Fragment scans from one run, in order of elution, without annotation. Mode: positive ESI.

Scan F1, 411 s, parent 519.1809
above 50% of base peak: 197.107
20-50%: 213.102, 270.099
5-20%: 197.070, 225.102, 233.092, 241.097, 287.102, 397.166, 457.187, 502.183
below 5%: 200.094, 369.170, 423.144

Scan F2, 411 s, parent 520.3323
above 50% of base peak: 104.107, 184.073, 197.107, 520.340
20-50%: 198.110
5-20%: 213.102, 214.105, 225.102, 233.091, 234.095, 270.099, 271.103, 398.169, 502.329

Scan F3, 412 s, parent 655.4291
above 50% of base peak: 439.264, 655.437
5-20%: 215.050, 220.073, 239.156, 242.078, 421.263, 441.281
below 5%: 99.080, 335.217, 382.056, 439.810, 442.276, 491.356

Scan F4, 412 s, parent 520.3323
above 50% of base peak: 458.190, 503.188, 520.340
20-50%: 398.169
5-20%: 104.107, 197.108, 198.110, 225.102, 226.105, 233.092, 502.179
below 5%: 184.073, 234.094, 270.098

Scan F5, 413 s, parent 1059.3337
above 50% of base peak: 255.074, 541.170
20-50%: 479.169
5-20%: 292.082, 309.085, 325.079, 497.178, 523.158
below 5%: 197.108, 279.087, 419.146, 542.172

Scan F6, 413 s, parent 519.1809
above 50% of base peak: 197.108
20-50%: 213.103, 233.093, 270.101
5-20%: 197.071, 225.103, 241.097, 287.103, 369.171, 397.167, 457.187, 502.185
below 5%: 200.095, 423.145

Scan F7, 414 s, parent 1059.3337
above 50% of base peak: 255.074, 541.170
20-50%: 479.169
5-20%: 292.082, 309.084, 325.080, 497.180, 523.160
below 5%: 197.108, 279.085, 419.148, 542.171

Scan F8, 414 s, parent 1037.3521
above 50% of base peak: 197.108, 502.185
20-50%: 213.102, 225.102, 233.092, 270.100, 397.167, 457.187
5-20%: 241.096, 287.103, 369.171, 423.145, 501.176, 519.187

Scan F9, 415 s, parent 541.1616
above 50% of base peak: 255.074
20-50%: 309.084, 325.080, 479.170
5-20%: 197.108, 279.088, 292.081, 497.181, 523.158
below 5%: 256.076, 269.051, 312.073, 396.133, 451.175

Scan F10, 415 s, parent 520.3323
above 50% of base peak: 458.191, 503.188
20-50%: 197.108, 198.110, 398.169, 502.180
5-20%: 225.102, 226.106, 233.092, 234.095, 270.099, 271.103, 288.106, 397.166

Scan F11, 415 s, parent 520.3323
above 50% of base peak: 197.108, 198.111
20-50%: 213.103, 214.105, 233.092, 270.099, 271.103, 398.169
5-20%: 104.107, 184.074, 225.102, 226.106, 234.096, 503.188

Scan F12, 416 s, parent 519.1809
above 50% of base peak: 197.108
20-50%: 213.103, 233.093, 270.100
5-20%: 197.071, 225.103, 241.097, 287.103, 369.171, 397.166, 502.184
below 5%: 173.071, 423.145, 457.187

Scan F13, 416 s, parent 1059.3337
above 50% of base peak: 255.074, 541.170
20-50%: 479.168, 523.159
5-20%: 292.081, 309.084, 325.079, 497.180
below 5%: 197.108, 279.086, 397.166, 480.169, 524.166, 542.171

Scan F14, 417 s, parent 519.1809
above 50% of base peak: 457.187, 502.185, 519.188
20-50%: 197.107, 225.102, 397.165
5-20%: 213.102, 233.092, 270.099, 287.102, 501.176
below 5%: 241.097, 439.176, 489.189

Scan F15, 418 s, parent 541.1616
above 50% of base peak: 255.074, 479.167
20-50%: 309.085, 325.078, 497.179, 541.168
5-20%: 197.069, 269.055, 279.088, 292.080, 396.128, 523.158
below 5%: 83.008, 197.108

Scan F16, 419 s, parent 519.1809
above 50% of base peak: 197.107
20-50%: 213.102, 233.092, 270.100
5-20%: 197.070, 225.102, 241.097, 287.102, 369.170, 397.165, 457.185, 502.184
below 5%: 156.080, 423.144

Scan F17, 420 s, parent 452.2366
above 50% of base peak: 173.132, 215.143, 225.163
20-50%: 136.075, 197.132
5-20%: 107.085, 162.053, 165.054, 187.148, 208.059, 227.178, 246.111, 253.161, 434.231

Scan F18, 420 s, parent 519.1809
above 50% of base peak: 457.187, 502.184, 519.187
20-50%: 197.107, 225.102, 397.165
5-20%: 213.103, 233.092, 241.096, 270.099, 287.102, 501.175
below 5%: 273.087, 423.142

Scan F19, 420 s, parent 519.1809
above 50% of base peak: 197.108
20-50%: 213.102, 233.092, 270.100
5-20%: 173.071, 197.071, 200.095, 225.101, 241.097, 287.103, 369.170, 397.166, 423.144, 502.185

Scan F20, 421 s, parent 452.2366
above 50% of base peak: 173.132, 215.143, 225.164, 434.232, 452.243
5-20%: 136.075, 182.081, 187.148, 197.133, 227.180, 253.158, 271.168, 388.227
below 5%: 292.117

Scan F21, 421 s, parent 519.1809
above 50% of base peak: 457.186, 502.184, 519.188
20-50%: 197.107, 225.101, 397.165
5-20%: 213.103, 233.091, 270.098, 501.176
below 5%: 241.097, 273.088, 423.145, 489.185

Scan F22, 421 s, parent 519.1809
above 50% of base peak: 197.107
20-50%: 213.102, 225.102, 233.091, 270.100
5-20%: 197.070, 241.096, 287.102, 369.170, 397.165, 457.187, 502.184
below 5%: 200.093, 423.146

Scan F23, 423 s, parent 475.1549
above 50% of base peak: 197.108, 213.102
20-50%: 270.100
5-20%: 225.102, 241.097, 413.160, 415.139, 458.159
below 5%: 156.081, 189.065, 213.066, 287.103, 367.155

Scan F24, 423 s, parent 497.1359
above 50% of base peak: 211.048
20-50%: 292.081, 309.084, 435.142, 437.121, 497.140
5-20%: 104.108, 184.073, 196.057, 197.106, 268.044, 281.052, 453.152, 482.115

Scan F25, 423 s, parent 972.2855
above 50% of base peak: 497.143, 498.146
20-50%: 972.297
5-20%: 496.131
below 5%: 498.283, 499.146

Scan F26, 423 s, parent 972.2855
above 50% of base peak: 211.048, 309.083, 497.142, 498.144
20-50%: 212.050, 281.051, 310.086, 435.143, 436.145, 437.121, 453.152
5-20%: 293.082, 438.125, 480.137

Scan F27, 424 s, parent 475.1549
above 50% of base peak: 197.108, 213.103
20-50%: 270.100
5-20%: 225.102, 241.097, 413.160, 415.140, 458.158
below 5%: 156.081, 185.107, 189.066, 287.102, 367.154, 439.139

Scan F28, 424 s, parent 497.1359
above 50% of base peak: 211.048, 309.085
20-50%: 292.081, 435.143, 497.141
5-20%: 184.073, 223.049, 268.045, 281.053, 436.145, 437.120, 453.150, 479.129, 482.112

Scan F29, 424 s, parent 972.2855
above 50% of base peak: 497.143, 498.146
20-50%: 972.298
5-20%: 496.133

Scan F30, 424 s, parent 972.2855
above 50% of base peak: 211.047, 497.142, 498.145
20-50%: 281.054, 292.081, 309.083, 435.142, 436.145, 437.123
5-20%: 212.050, 310.087, 438.125, 453.151, 480.137

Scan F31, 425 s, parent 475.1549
above 50% of base peak: 413.161, 458.159
20-50%: 197.108, 475.161
5-20%: 213.102, 225.102, 270.099, 415.140, 457.149
below 5%: 241.096, 287.103, 395.150, 414.163, 439.139

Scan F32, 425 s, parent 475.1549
above 50% of base peak: 197.108, 213.103
20-50%: 270.100
5-20%: 225.102, 241.097, 413.160, 415.140, 458.158
below 5%: 156.081, 185.108, 189.065, 287.103, 367.154, 395.150

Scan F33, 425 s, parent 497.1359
above 50% of base peak: 211.048, 309.085
20-50%: 292.080, 435.142, 453.152, 497.143
5-20%: 197.108, 268.043, 279.087, 281.054, 437.120, 479.133, 480.132, 482.114

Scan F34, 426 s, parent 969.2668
above 50% of base peak: 495.128
5-20%: 451.136, 496.132
below 5%: 211.048, 433.127

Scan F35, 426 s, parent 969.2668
above 50% of base peak: 451.137
20-50%: 211.047, 433.126, 434.133
5-20%: 241.098, 367.092, 423.143, 452.142, 478.125, 495.127, 496.134
below 5%: 213.103, 477.118, 481.110

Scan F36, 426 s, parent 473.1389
above 50% of base peak: 411.144
20-50%: 238.098, 455.133, 473.144
5-20%: 199.050, 241.097, 285.088, 383.151, 412.151, 455.187, 456.142
below 5%: 174.054, 211.086, 213.099

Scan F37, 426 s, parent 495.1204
above 50% of base peak: 451.137, 495.127
20-50%: 211.049, 433.125
5-20%: 434.135, 477.119, 478.125
below 5%: 263.078, 307.070, 396.147, 414.166, 423.141, 449.786, 452.142

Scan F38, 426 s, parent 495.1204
above 50% of base peak: 434.135, 451.137
20-50%: 211.047, 241.096, 433.126
5-20%: 141.051, 168.030, 197.106, 251.077, 324.074, 367.095, 423.141, 452.142, 481.113

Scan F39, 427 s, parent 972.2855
above 50% of base peak: 497.142, 498.146
20-50%: 972.298
5-20%: 496.130
below 5%: 459.203, 495.133, 499.142

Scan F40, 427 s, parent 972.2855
above 50% of base peak: 211.047, 309.083, 497.141, 498.145
20-50%: 281.051, 292.080, 310.087, 435.143, 436.146, 438.122, 452.142, 480.136
5-20%: 212.050, 437.122

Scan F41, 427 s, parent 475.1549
above 50% of base peak: 413.161, 458.158
20-50%: 197.108, 475.161
5-20%: 213.102, 225.102, 270.099, 457.150
below 5%: 241.097, 269.090, 287.102, 395.150, 415.140, 439.140

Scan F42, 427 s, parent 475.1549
above 50% of base peak: 197.108
20-50%: 213.103, 270.100
5-20%: 225.103, 241.097, 413.160, 415.139, 458.157
below 5%: 156.081, 189.065, 287.103, 367.155, 395.149, 439.138

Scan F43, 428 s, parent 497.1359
above 50% of base peak: 211.048, 309.086
20-50%: 281.052, 292.082, 435.141, 437.120, 453.151, 497.142
5-20%: 104.108, 197.108, 268.045, 279.086, 479.133, 480.136

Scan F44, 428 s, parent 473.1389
above 50% of base peak: 411.145
20-50%: 238.098, 473.144
5-20%: 174.055, 195.090, 199.050, 227.119, 285.086, 285.123, 383.150, 412.146, 455.135, 455.187, 456.143

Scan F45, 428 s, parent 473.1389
above 50% of base peak: 174.055, 199.050, 227.118, 238.097, 285.123, 411.143
20-50%: 195.091, 213.103, 257.091, 257.128, 383.185, 412.153, 455.187, 456.141

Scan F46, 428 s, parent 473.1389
above 50% of base peak: 183.091, 195.091
20-50%: 132.043, 136.932, 169.076, 173.070, 185.107, 196.099, 199.123, 210.102, 257.128, 341.140
5-20%: 72.080, 171.054

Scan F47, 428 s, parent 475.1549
above 50% of base peak: 197.108
20-50%: 213.102, 270.099
5-20%: 225.102, 241.097, 413.159, 458.157
below 5%: 156.081, 189.066, 200.094, 287.102, 367.155, 415.139

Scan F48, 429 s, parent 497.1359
above 50% of base peak: 211.048
20-50%: 292.080, 309.084, 435.143
5-20%: 184.075, 197.108, 224.055, 281.052, 437.120, 453.152, 479.130, 497.142
below 5%: 287.101, 426.129

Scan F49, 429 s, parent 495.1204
above 50% of base peak: 451.137, 495.127
20-50%: 433.128
5-20%: 211.047, 263.078, 423.138, 434.134, 477.116, 478.123
below 5%: 239.044, 241.095, 279.078, 452.138, 454.150

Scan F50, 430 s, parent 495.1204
above 50% of base peak: 185.107
20-50%: 168.027, 168.079, 183.091, 213.099, 241.095
5-20%: 135.113, 138.021, 155.008, 185.004, 199.093, 240.083, 246.074, 324.073

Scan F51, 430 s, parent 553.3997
above 50% of base peak: 239.162, 337.236, 553.408
5-20%: 111.004, 175.085, 221.140, 275.229, 455.111
below 5%: 83.083, 279.234, 337.349, 491.404

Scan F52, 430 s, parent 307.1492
above 50% of base peak: 289.143
5-20%: 175.040, 187.038, 271.132
below 5%: 189.055, 290.146

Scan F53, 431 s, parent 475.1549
above 50% of base peak: 413.160, 458.158
20-50%: 197.107, 475.161
5-20%: 213.102, 225.102, 270.099, 414.165, 457.152
below 5%: 241.097, 269.093, 287.102, 395.147, 415.140

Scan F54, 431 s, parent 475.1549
above 50% of base peak: 197.107, 213.102
20-50%: 270.099
5-20%: 156.081, 225.103, 241.097, 413.159, 415.140, 458.156
below 5%: 185.106, 213.063, 287.103, 367.156, 439.140

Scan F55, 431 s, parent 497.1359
above 50% of base peak: 211.048, 309.087, 435.140
20-50%: 281.051, 437.117, 453.157
5-20%: 185.108, 186.225, 212.049, 268.046, 352.101, 405.168, 467.139, 482.120

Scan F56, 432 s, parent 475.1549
above 50% of base peak: 197.107
20-50%: 213.103, 270.099
5-20%: 186.220, 189.065, 200.094, 225.100, 241.096, 413.163, 415.140, 457.199, 458.157
below 5%: 156.078, 371.156

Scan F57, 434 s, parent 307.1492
above 50% of base peak: 289.143
5-20%: 175.039, 271.133
below 5%: 187.038, 189.054, 191.032, 201.054

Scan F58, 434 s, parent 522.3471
above 50% of base peak: 104.107, 184.073, 522.354
5-20%: 504.344
below 5%: 105.109, 106.988, 125.001, 339.292, 434.288, 505.352

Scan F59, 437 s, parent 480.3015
above 50% of base peak: 44.049, 339.288
20-50%: 62.058
5-20%: 124.015, 155.009, 171.116, 174.072, 198.051, 216.980, 265.247
below 5%: 93.069, 235.146, 308.298, 454.157

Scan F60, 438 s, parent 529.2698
above 50% of base peak: 101.070, 119.084, 289.144, 352.047, 365.136, 396.220
20-50%: 321.063, 501.294
5-20%: 315.972

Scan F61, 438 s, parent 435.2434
above 50% of base peak: 263.237, 337.275
20-50%: 155.009, 186.222, 417.242
5-20%: 91.053, 109.104, 151.145, 173.019, 187.225, 245.223, 260.138, 264.240, 435.246

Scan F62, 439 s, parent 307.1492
above 50% of base peak: 289.143
5-20%: 175.038, 271.132
below 5%: 55.053, 187.040, 201.053, 261.147

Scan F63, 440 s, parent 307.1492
above 50% of base peak: 289.143
5-20%: 175.039, 271.132
below 5%: 187.038, 189.055, 191.032, 261.147, 290.149

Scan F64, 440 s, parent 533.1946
above 50% of base peak: 471.201, 516.198, 533.202
20-50%: 197.107, 397.165, 515.192
5-20%: 211.124, 213.100, 225.102, 247.107, 270.099, 287.100, 411.185, 423.146

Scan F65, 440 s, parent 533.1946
above 50% of base peak: 197.107
20-50%: 213.102, 247.107, 270.098, 516.197
5-20%: 197.070, 211.123, 225.103, 233.094, 241.096, 284.112, 369.168, 397.166, 423.144

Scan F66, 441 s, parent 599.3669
above 50% of base peak: 209.116, 227.126, 395.239, 413.249
20-50%: 599.373
5-20%: 41.000, 50.994, 167.102, 183.087, 187.036, 253.002, 299.132, 322.178, 414.257

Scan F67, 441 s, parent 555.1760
above 50% of base peak: 269.090, 493.183
20-50%: 283.105, 309.081, 415.706, 437.166, 537.172
5-20%: 207.088, 338.720, 347.174, 493.297, 494.195, 511.203, 537.573

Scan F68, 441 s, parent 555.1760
above 50% of base peak: 269.089, 493.188
20-50%: 197.105, 270.087, 309.083, 339.095, 406.193, 511.194
5-20%: 173.135, 195.056, 261.225, 293.101, 323.095, 494.187

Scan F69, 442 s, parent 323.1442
above 50% of base peak: 287.127, 323.148
20-50%: 305.137
5-20%: 109.100, 120.043, 217.051, 261.114
below 5%: 261.148, 269.116, 279.257

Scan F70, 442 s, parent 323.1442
above 50% of base peak: 287.129
20-50%: 269.115, 305.134
5-20%: 159.079, 175.036, 187.036, 189.050, 207.062, 215.068, 216.075, 217.083, 227.069, 261.148, 288.128

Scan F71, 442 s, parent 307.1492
above 50% of base peak: 289.144
5-20%: 175.039, 187.036, 271.132
below 5%: 69.069, 189.055, 193.051, 261.148

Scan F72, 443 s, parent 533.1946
above 50% of base peak: 197.108, 397.166, 516.200, 533.196
20-50%: 225.098, 233.091, 471.197, 515.194
5-20%: 200.094, 211.120, 270.097, 440.237, 472.202, 515.683

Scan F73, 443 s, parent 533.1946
above 50% of base peak: 197.107, 213.102, 270.100
20-50%: 173.070, 200.089, 211.124, 225.103, 247.108, 367.115, 397.167, 471.199, 516.196
5-20%: 287.104, 437.168

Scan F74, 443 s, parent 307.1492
above 50% of base peak: 289.143
5-20%: 175.039, 271.133
below 5%: 187.039, 189.055, 193.049, 201.054

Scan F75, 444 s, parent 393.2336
above 50% of base peak: 155.009
20-50%: 239.237
5-20%: 43.054, 95.084, 121.099, 136.934, 137.134
below 5%: 123.119, 222.133, 308.857, 352.091

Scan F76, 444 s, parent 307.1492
above 50% of base peak: 289.144
5-20%: 175.038, 187.038, 271.133
below 5%: 189.055

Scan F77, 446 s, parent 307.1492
above 50% of base peak: 289.143
5-20%: 175.039, 271.133
below 5%: 187.040, 261.147

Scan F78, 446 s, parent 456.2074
above 50% of base peak: 256.094
20-50%: 456.213
5-20%: 120.966, 133.100, 254.080, 257.100, 337.271, 350.135
below 5%: 135.117, 255.084, 307.128, 414.227, 422.313, 439.220

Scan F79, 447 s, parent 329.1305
above 50% of base peak: 311.127
20-50%: 106.050
5-20%: 98.982, 105.031, 201.004, 287.220
below 5%: 231.148

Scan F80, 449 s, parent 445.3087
above 50% of base peak: 409.294
20-50%: 69.034, 129.055, 245.226, 263.236, 427.305
5-20%: 99.044, 111.044, 147.065, 165.075, 410.298
below 5%: 81.070, 97.064, 123.115

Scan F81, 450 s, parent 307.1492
above 50% of base peak: 289.143
5-20%: 175.039, 187.040, 189.055, 271.132
below 5%: 201.053

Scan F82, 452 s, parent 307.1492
above 50% of base peak: 289.144
5-20%: 175.039, 187.039, 271.133
below 5%: 55.054, 163.040, 189.054, 201.055, 261.149

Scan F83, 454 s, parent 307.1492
above 50% of base peak: 289.143
5-20%: 175.039, 271.133
below 5%: 187.040, 189.053

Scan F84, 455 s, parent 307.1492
above 50% of base peak: 289.143
5-20%: 175.038, 187.037, 271.132
below 5%: 55.054, 189.054

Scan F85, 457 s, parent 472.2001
above 50% of base peak: 242.079
20-50%: 362.134
5-20%: 172.098, 197.132, 220.097, 234.111, 237.103, 253.117, 254.130, 289.138, 300.083, 301.107, 366.139, 454.298

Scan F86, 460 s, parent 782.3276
above 50% of base peak: 213.102, 289.143
20-50%: 228.076, 307.153, 440.170
5-20%: 185.107
below 5%: 271.135, 290.146, 355.115, 422.159

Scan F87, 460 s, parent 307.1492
above 50% of base peak: 289.144
5-20%: 175.038, 187.038, 271.132
below 5%: 189.055

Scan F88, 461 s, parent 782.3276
above 50% of base peak: 440.172
20-50%: 458.182, 782.338
5-20%: 307.152, 764.325
below 5%: 441.177

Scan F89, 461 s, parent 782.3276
above 50% of base peak: 213.102
20-50%: 228.076, 289.143, 307.153, 440.171
5-20%: 185.108

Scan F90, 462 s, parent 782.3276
above 50% of base peak: 440.171, 782.339
20-50%: 458.182
5-20%: 307.153, 764.324
below 5%: 441.174

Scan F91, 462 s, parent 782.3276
above 50% of base peak: 213.102, 289.143
20-50%: 228.076, 307.154, 440.171
5-20%: 185.108
below 5%: 240.076, 271.134, 290.145

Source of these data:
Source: Penicillium atrosanguineum
Mass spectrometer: 6545 Q-TOF LC/MS
Preparation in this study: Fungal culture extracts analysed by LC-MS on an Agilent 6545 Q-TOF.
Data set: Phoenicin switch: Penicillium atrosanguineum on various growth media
